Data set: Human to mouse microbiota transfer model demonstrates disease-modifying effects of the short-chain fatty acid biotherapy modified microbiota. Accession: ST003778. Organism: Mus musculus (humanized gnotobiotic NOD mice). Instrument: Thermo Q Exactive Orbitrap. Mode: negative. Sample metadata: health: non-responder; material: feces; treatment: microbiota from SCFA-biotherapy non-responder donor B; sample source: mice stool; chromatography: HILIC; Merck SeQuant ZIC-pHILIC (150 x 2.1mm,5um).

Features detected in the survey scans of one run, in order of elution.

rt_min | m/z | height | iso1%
9.91 | 249.0072 | 4.3e5 | -
9.91 | 225.0512 | 4.2e5 | -
9.91 | 198.0406 | 3.7e5 | -
9.91 | 341.0885 | 3.0e5 | -
9.93 | 174.0987 | 2.4e6 | -
9.93 | 165.0227 | 1.5e6 | -
9.93 | 184.0726 | 7.2e5 | -
9.93 | 227.0672 | 5.5e5 | -
9.93 | 204.0643 | 3.3e5 | -
9.93 | 355.1981 | 3.0e5 | -
9.93 | 228.0511 | 2.9e5 | -
9.93 | 248.0568 | 2.8e5 | -
9.93 | 156.0777 | 2.8e5 | -
9.94 | 273.0773 | 5.2e5 | -
9.94 | 270.0615 | 3.4e5 | -
9.94 | 231.1347 | 3.4e5 | -
9.94 | 284.1132 | 3.3e5 | -
9.94 | 214.5467 | 3.1e5 | -
9.94 | 530.1283 | 2.5e5 | -
9.96 | 268.0942 | 8.1e5 | -
9.96 | 406.1827 | 7.4e5 | -
9.97 | 254.1230 | 1.3e6 | 18
9.97 | 310.0955 | 1.2e6 | -
9.97 | 323.0772 | 7.5e5 | -
9.97 | 336.1084 | 7.4e5 | -
9.97 | 364.9967 | 7.2e5 | -
9.97 | 275.1013 | 6.9e5 | -
9.97 | 836.3731 | 4.2e5 | -
9.97 | 791.8443 | 2.6e5 | -
9.99 | 235.0820 | 1.1e6 | -
9.99 | 285.1091 | 8.4e5 | -
9.99 | 292.1043 | 6.8e5 | -
9.99 | 215.1035 | 3.3e5 | -
9.99 | 278.0889 | 3.2e5 | -
9.99 | 328.1032 | 2.7e5 | -
9.99 | 660.3326 | 2.6e5 | -
9.99 | 283.1179 | 2.5e5 | -
10.00 | 173.0816 | 1.1e6 | -
10.00 | 265.1192 | 9.1e5 | -
10.02 | 206.9808 | 9.4e5 | -
10.02 | 358.1727 | 5.4e5 | -
10.02 | 448.1552 | 5.4e5 | -
10.02 | 256.0941 | 3.4e5 | -
10.02 | 227.1034 | 2.6e5 | -
10.04 | 245.0776 | 1.9e6 | -
10.04 | 122.0659 | 1.0e6 | -
10.04 | 207.0170 | 9.1e5 | -
10.04 | 201.1132 | 4.8e5 | -
10.04 | 388.1205 | 3.8e5 | -
10.04 | 207.0230 | 3.7e5 | -
10.04 | 268.9712 | 3.5e5 | -
10.04 | 321.1088 | 2.6e5 | -
10.05 | 228.9785 | 1.8e6 | -
10.05 | 275.0774 | 7.4e5 | -
10.05 | 204.9810 | 7.2e5 | -
10.05 | 399.1874 | 4.6e5 | -
10.05 | 268.9970 | 3.2e5 | -
10.07 | 174.0406 | 1.1e6 | -
10.07 | 290.1245 | 8.3e5 | -
10.07 | 331.1021 | 4.8e5 | -
10.07 | 350.1352 | 3.9e5 | -
10.07 | 331.1626 | 3.3e5 | -
10.07 | 239.1034 | 3.0e5 | -
10.07 | 396.1280 | 2.6e5 | -
10.08 | 202.0355 | 9.9e5 | -
10.08 | 835.8720 | 4.4e5 | -
10.10 | 332.0773 | 2.6e6 | 20
10.10 | 206.9642 | 6.2e5 | -
10.10 | 193.0723 | 5.8e5 | -
10.10 | 357.2504 | 5.5e5 | -
10.10 | 284.0780 | 4.6e5 | -
10.10 | 267.0176 | 4.3e5 | -
10.10 | 206.9702 | 3.7e5 | -
10.10 | 387.1402 | 3.5e5 | -
10.10 | 483.2348 | 3.4e5 | -
10.10 | 432.0570 | 3.3e5 | -
10.10 | 466.1544 | 2.9e5 | -
10.10 | 379.1501 | 2.8e5 | -
10.11 | 410.0758 | 1.5e6 | -
10.11 | 198.0771 | 9.1e5 | -
10.11 | 206.9763 | 8.2e5 | -
10.11 | 239.0557 | 3.7e5 | -
10.11 | 280.0831 | 3.0e5 | -
10.11 | 314.0868 | 2.9e5 | -
10.13 | 180.0665 | 3.9e5 | -
10.13 | 228.0686 | 3.8e5 | -
10.13 | 351.1195 | 3.0e5 | -
10.13 | 399.1503 | 2.9e5 | -
10.13 | 539.3227 | 2.6e5 | -
10.16 | 327.1314 | 1.3e6 | -
10.16 | 413.1660 | 6.6e5 | -
10.16 | 301.0562 | 3.8e5 | -
10.16 | 381.1294 | 3.8e5 | -
10.16 | 244.1179 | 3.0e5 | -
10.16 | 306.0973 | 2.8e5 | -
10.16 | 424.1390 | 2.8e5 | -
10.16 | 377.1551 | 2.7e5 | -
10.16 | 187.5536 | 2.6e5 | -
10.17 | 412.1870 | 6.0e5 | -
10.17 | 311.1243 | 5.1e5 | -
10.17 | 263.0773 | 5.1e5 | -
10.17 | 211.0193 | 5.1e5 | -
10.17 | 196.9925 | 4.9e5 | -
10.17 | 199.0975 | 4.6e5 | -
10.17 | 368.1455 | 4.5e5 | -
10.17 | 314.1547 | 4.4e5 | -
10.17 | 305.1167 | 3.9e5 | -
10.17 | 465.1501 | 3.8e5 | -
10.17 | 349.0022 | 3.5e5 | -
10.17 | 370.1135 | 3.5e5 | -
10.19 | 157.0130 | 1.8e6 | -
10.19 | 224.0925 | 3.4e5 | -
10.19 | 384.5782 | 2.8e5 | -
10.20 | 326.1239 | 3.8e5 | -
10.20 | 135.0662 | 3.6e5 | -
10.20 | 112.0515 | 3.0e5 | -
10.20 | 395.0973 | 2.9e5 | -
10.20 | 206.1033 | 2.8e5 | -
10.20 | 223.0613 | 2.7e5 | -
10.20 | 272.1139 | 2.6e5 | -
10.22 | 404.1659 | 8.0e5 | -
10.22 | 136.0344 | 8.0e5 | -
10.22 | 273.0380 | 8.0e5 | -
10.22 | 495.1821 | 4.0e5 | -
10.22 | 207.0506 | 3.8e5 | -
10.22 | 373.1133 | 3.7e5 | -
10.22 | 257.1142 | 3.5e5 | -
10.22 | 414.1371 | 3.4e5 | -
10.22 | 159.0660 | 2.9e5 | -
10.22 | 252.0871 | 2.9e5 | -
10.22 | 171.0298 | 2.7e5 | -
10.23 | 110.0358 | 9.1e5 | -
10.23 | 539.1374 | 6.3e5 | -
10.23 | 292.0822 | 5.1e5 | -
10.23 | 141.0191 | 4.0e5 | -
10.23 | 663.3620 | 3.7e5 | -
10.23 | 290.0880 | 2.8e5 | -
10.23 | 220.0394 | 2.7e5 | -
10.25 | 202.1030 | 2.1e6 | -
10.25 | 202.0356 | 2.1e6 | -
10.25 | 147.0662 | 6.7e5 | -
10.25 | 376.1149 | 4.8e5 | -
10.25 | 315.1197 | 3.9e5 | -
10.25 | 436.0891 | 2.8e5 | -
10.26 | 389.1555 | 5.1e5 | -
10.26 | 149.0815 | 4.3e5 | -
10.26 | 269.0465 | 3.4e5 | -
10.28 | 228.0986 | 1.7e6 | -
10.28 | 249.0614 | 1.6e6 | -
10.28 | 220.0725 | 1.0e6 | -
10.28 | 176.0465 | 8.4e5 | -
10.28 | 227.0862 | 6.4e5 | -
10.28 | 273.1816 | 5.3e5 | -
10.28 | 431.0819 | 4.0e5 | -
10.28 | 329.1353 | 3.9e5 | -
10.28 | 206.0807 | 3.4e5 | -
10.28 | 508.1646 | 3.0e5 | -
10.28 | 416.0864 | 3.0e5 | -
10.28 | 140.0352 | 2.7e5 | -
10.28 | 360.0924 | 2.6e5 | -
10.29 | 363.1082 | 6.7e5 | -
10.29 | 288.0811 | 6.2e5 | -
10.29 | 196.0724 | 5.7e5 | -
10.29 | 219.1754 | 4.9e5 | -
10.29 | 316.1033 | 2.7e5 | -
10.29 | 640.2345 | 2.7e5 | -
10.31 | 91.0398 | 2.7e6 | -
10.31 | 282.1209 | 1.1e6 | -
10.31 | 230.0667 | 8.8e5 | -
10.31 | 213.0074 | 8.4e5 | -
10.31 | 204.0513 | 7.2e5 | -
10.31 | 281.1139 | 6.7e5 | -
10.31 | 107.0501 | 4.9e5 | -
10.31 | 217.0823 | 4.3e5 | -
10.31 | 480.1712 | 4.1e5 | -
10.31 | 379.1254 | 4.1e5 | -
10.31 | 375.0864 | 3.8e5 | -
10.31 | 406.1293 | 3.5e5 | -
10.31 | 328.1513 | 3.4e5 | -
10.31 | 314.1239 | 2.8e5 | -
10.32 | 231.1237 | 2.2e6 | 14
10.32 | 202.0873 | 2.1e6 | -
10.32 | 202.0975 | 1.6e6 | -
10.32 | 265.0675 | 7.0e5 | -
10.32 | 386.0954 | 4.8e5 | -
10.32 | 393.1511 | 3.9e5 | -
10.32 | 195.0660 | 3.8e5 | -
10.32 | 169.0981 | 3.0e5 | -
10.34 | 272.0772 | 1.9e6 | 14
10.34 | 181.0366 | 1.6e6 | -
10.34 | 171.1024 | 1.2e6 | -
10.34 | 307.0850 | 7.8e5 | -
10.34 | 570.1342 | 6.4e5 | -
10.34 | 260.0859 | 5.3e5 | -
10.34 | 384.0765 | 4.5e5 | -
10.34 | 433.1131 | 3.0e5 | -
10.34 | 153.0298 | 2.9e5 | -
10.34 | 211.9994 | 2.9e5 | -
10.34 | 319.1030 | 2.7e5 | -
10.35 | 297.1089 | 1.1e6 | -
10.35 | 246.0876 | 6.7e5 | -
10.35 | 155.0823 | 4.6e5 | -
10.35 | 349.0227 | 4.3e5 | -
10.35 | 219.0507 | 4.1e5 | -
10.35 | 228.0059 | 3.8e5 | -
10.35 | 300.1067 | 3.4e5 | -
10.35 | 171.0659 | 2.7e5 | -
10.35 | 270.1103 | 2.5e5 | -
10.37 | 407.1300 | 6.8e5 | -
10.37 | 300.1203 | 5.9e5 | -
10.37 | 214.0180 | 2.8e5 | -
10.38 | 317.1356 | 1.8e6 | 16
10.38 | 428.0860 | 1.5e6 | -
10.38 | 307.1297 | 5.0e5 | -
10.38 | 395.0974 | 4.7e5 | -
10.38 | 334.1137 | 4.4e5 | -
10.38 | 396.1284 | 4.3e5 | -
10.38 | 473.1755 | 4.0e5 | -
10.38 | 384.1149 | 3.6e5 | -
10.38 | 122.0722 | 3.4e5 | -
10.38 | 189.0771 | 3.3e5 | -
10.38 | 87.0449 | 3.0e5 | -
10.40 | 270.0978 | 2.4e6 | -
10.40 | 284.0438 | 1.0e6 | -
10.40 | 363.1409 | 1.0e6 | -
10.40 | 170.0459 | 4.7e5 | -
10.40 | 210.0766 | 3.5e5 | -
10.40 | 167.0347 | 3.5e5 | -
10.40 | 261.0987 | 3.2e5 | -
10.40 | 508.1656 | 3.1e5 | -
10.40 | 429.1990 | 2.8e5 | -
10.41 | 320.0777 | 6.2e5 | -
10.41 | 224.9772 | 5.2e5 | -
10.41 | 253.1308 | 4.1e5 | -
10.43 | 677.3406 | 4.3e5 | -
10.43 | 338.0886 | 3.1e5 | -
10.44 | 289.1652 | 4.4e5 | -
10.44 | 321.0814 | 3.7e5 | -
10.44 | 162.9600 | 3.6e5 | -
10.44 | 194.0458 | 2.9e5 | -
10.44 | 175.0610 | 2.8e5 | -
10.44 | 445.1902 | 2.7e5 | -
10.46 | 385.0925 | 2.2e6 | -
10.46 | 205.0351 | 1.6e6 | -
10.46 | 214.0719 | 1.3e6 | -
10.46 | 225.0570 | 8.2e5 | -
10.46 | 191.0125 | 6.5e5 | -
10.46 | 180.0444 | 6.1e5 | -
10.46 | 465.2342 | 4.2e5 | -
10.46 | 415.1859 | 3.3e5 | -
10.46 | 187.0357 | 3.1e5 | -
10.48 | 455.1772 | 7.1e5 | -
10.48 | 225.0301 | 7.0e5 | -
10.48 | 277.0386 | 6.9e5 | -
10.48 | 413.1583 | 5.4e5 | -
10.48 | 265.0932 | 4.9e5 | -
10.48 | 450.0682 | 3.9e5 | -
10.48 | 179.0352 | 3.9e5 | -
10.49 | 192.0426 | 9.5e5 | -
10.49 | 181.5716 | 6.8e5 | -
10.49 | 141.0556 | 4.6e5 | -
10.49 | 140.0715 | 3.9e5 | -
10.49 | 274.0468 | 3.8e5 | -
10.49 | 338.1104 | 3.5e5 | -
10.49 | 255.0983 | 3.5e5 | -
10.49 | 168.0662 | 3.1e5 | -
10.49 | 338.1348 | 3.1e5 | -
10.51 | 155.0347 | 1.2e6 | -
10.51 | 201.0403 | 1.1e6 | -
10.51 | 233.0097 | 1.1e6 | -
10.51 | 134.0489 | 9.1e5 | -
10.51 | 192.0876 | 6.1e5 | -
10.51 | 424.1390 | 5.8e5 | -
10.51 | 158.0639 | 5.6e5 | -
10.51 | 214.0267 | 4.2e5 | -
10.51 | 87.0082 | 4.1e5 | -
10.51 | 112.0402 | 3.9e5 | -
10.51 | 186.0408 | 3.6e5 | -
10.51 | 142.0871 | 3.4e5 | -
10.51 | 464.1340 | 3.1e5 | -
10.51 | 478.1114 | 3.0e5 | -
10.51 | 111.0450 | 3.0e5 | -
10.51 | 170.0798 | 2.9e5 | -
10.51 | 341.0863 | 2.7e5 | -
10.52 | 133.0504 | 2.6e6 | -
10.52 | 414.1070 | 2.5e6 | 20
10.52 | 127.0399 | 1.3e6 | -
10.52 | 193.0505 | 8.3e5 | -
10.52 | 307.0490 | 6.4e5 | -
10.52 | 287.1028 | 5.5e5 | -
10.52 | 308.0801 | 5.3e5 | -
10.52 | 436.0884 | 4.2e5 | -
10.52 | 199.0717 | 3.7e5 | -
10.52 | 302.0877 | 3.6e5 | -
10.52 | 162.0490 | 3.5e5 | -
10.52 | 85.0293 | 3.1e5 | -
10.52 | 92.0433 | 3.1e5 | -
10.54 | 202.0461 | 1.9e6 | -
10.54 | 283.0940 | 1.5e6 | -
10.54 | 227.0394 | 1.1e6 | -
10.54 | 427.1326 | 1.0e6 | -
10.54 | 370.0596 | 8.3e5 | -
10.54 | 230.1142 | 7.0e5 | -
10.54 | 399.1510 | 5.4e5 | -
10.54 | 129.0384 | 4.5e5 | -
10.54 | 150.0557 | 4.2e5 | -
10.54 | 202.1467 | 4.1e5 | -
10.54 | 484.2879 | 3.9e5 | -
10.54 | 350.1353 | 3.0e5 | -
10.55 | 252.0986 | 1.6e6 | -
10.55 | 264.0459 | 1.2e6 | -
10.55 | 173.0454 | 1.0e6 | -
10.55 | 481.2025 | 6.7e5 | -
10.55 | 246.9889 | 5.7e5 | -
10.55 | 304.1032 | 5.5e5 | -
10.55 | 210.9944 | 4.7e5 | -
10.55 | 217.1183 | 3.9e5 | -
10.55 | 158.0818 | 3.5e5 | -
10.55 | 201.0508 | 2.9e5 | -
10.57 | 268.0587 | 2.4e6 | 32
10.57 | 364.1505 | 1.9e6 | 35
10.57 | 184.0611 | 1.7e6 | -
10.57 | 526.1772 | 1.3e6 | -
10.57 | 538.1274 | 1.0e6 | -
10.57 | 534.2404 | 7.9e5 | -
10.57 | 211.0071 | 7.5e5 | -
10.57 | 114.0194 | 7.0e5 | -
10.57 | 180.0524 | 6.9e5 | -
10.57 | 279.1273 | 6.1e5 | -
10.57 | 225.0435 | 5.9e5 | -
10.57 | 490.1557 | 5.9e5 | -
10.57 | 130.1038 | 5.7e5 | -
10.57 | 130.0702 | 5.5e5 | -
10.57 | 162.9598 | 5.1e5 | -
10.57 | 429.1143 | 5.1e5 | -
10.57 | 191.0200 | 5.1e5 | -
10.57 | 103.0399 | 4.4e5 | -
10.57 | 213.0408 | 3.6e5 | -
10.57 | 216.0977 | 3.3e5 | -
10.58 | 286.0543 | 1.3e6 | -
10.58 | 268.0438 | 1.1e6 | -
10.58 | 366.1383 | 9.0e5 | -
10.58 | 342.1309 | 8.9e5 | -
10.58 | 451.3281 | 5.5e5 | -
10.58 | 284.0765 | 3.7e5 | -
10.58 | 404.1194 | 2.8e5 | -
10.60 | 149.0453 | 9.4e5 | -
10.60 | 345.0796 | 8.7e5 | -
10.60 | 306.1190 | 7.9e5 | -
10.60 | 368.1457 | 4.1e5 | -
10.60 | 114.9361 | 3.9e5 | -
10.60 | 92.0655 | 3.8e5 | -
10.60 | 252.0870 | 3.2e5 | -
10.60 | 469.1545 | 3.2e5 | -
10.61 | 237.0903 | 1.1e6 | -
10.61 | 444.1861 | 1.1e6 | -
10.61 | 396.1877 | 7.2e5 | -
10.61 | 361.1134 | 6.7e5 | -
10.61 | 273.1098 | 6.6e5 | -
10.61 | 120.5519 | 6.1e5 | -
10.61 | 385.1724 | 5.3e5 | -
10.61 | 356.1459 | 4.3e5 | -
10.61 | 394.1342 | 3.8e5 | -
10.61 | 293.0877 | 3.6e5 | -
10.61 | 122.0246 | 2.7e5 | -
10.63 | 243.0174 | 1.6e6 | -
10.63 | 441.1026 | 4.8e5 | -
10.63 | 596.1318 | 4.7e5 | -
10.63 | 267.0508 | 4.3e5 | -
10.63 | 351.1555 | 3.7e5 | -
10.63 | 370.0809 | 3.3e5 | -
10.63 | 156.9430 | 3.3e5 | -
10.64 | 197.1181 | 1.3e6 | -
10.64 | 248.0172 | 8.0e5 | -
10.64 | 108.0503 | 7.4e5 | -
10.64 | 297.5629 | 6.0e5 | -
10.64 | 87.0083 | 4.5e5 | -
10.64 | 111.0449 | 4.4e5 | -
10.64 | 303.1447 | 3.6e5 | -
10.66 | 94.9805 | 2.4e6 | -
10.66 | 431.1063 | 6.1e5 | -
10.66 | 117.0191 | 5.8e5 | -
10.66 | 172.0248 | 4.3e5 | -
10.66 | 278.0772 | 4.3e5 | -
10.66 | 364.1269 | 3.7e5 | -
10.66 | 342.1491 | 3.3e5 | -
10.67 | 221.0121 | 1.3e6 | -
10.67 | 162.0770 | 1.2e6 | -
10.67 | 303.0716 | 1.1e6 | -
10.67 | 339.0715 | 8.8e5 | -
10.67 | 237.0613 | 8.8e5 | -
10.67 | 215.1034 | 4.4e5 | -
10.67 | 121.0581 | 4.4e5 | -
10.69 | 168.9977 | 6.1e5 | -
10.69 | 368.0980 | 5.2e5 | -
10.69 | 87.0085 | 4.2e5 | -
10.70 | 173.0929 | 1.5e6 | -
10.70 | 418.0805 | 8.7e5 | -
10.70 | 258.0613 | 7.2e5 | -
10.70 | 115.0398 | 6.4e5 | -
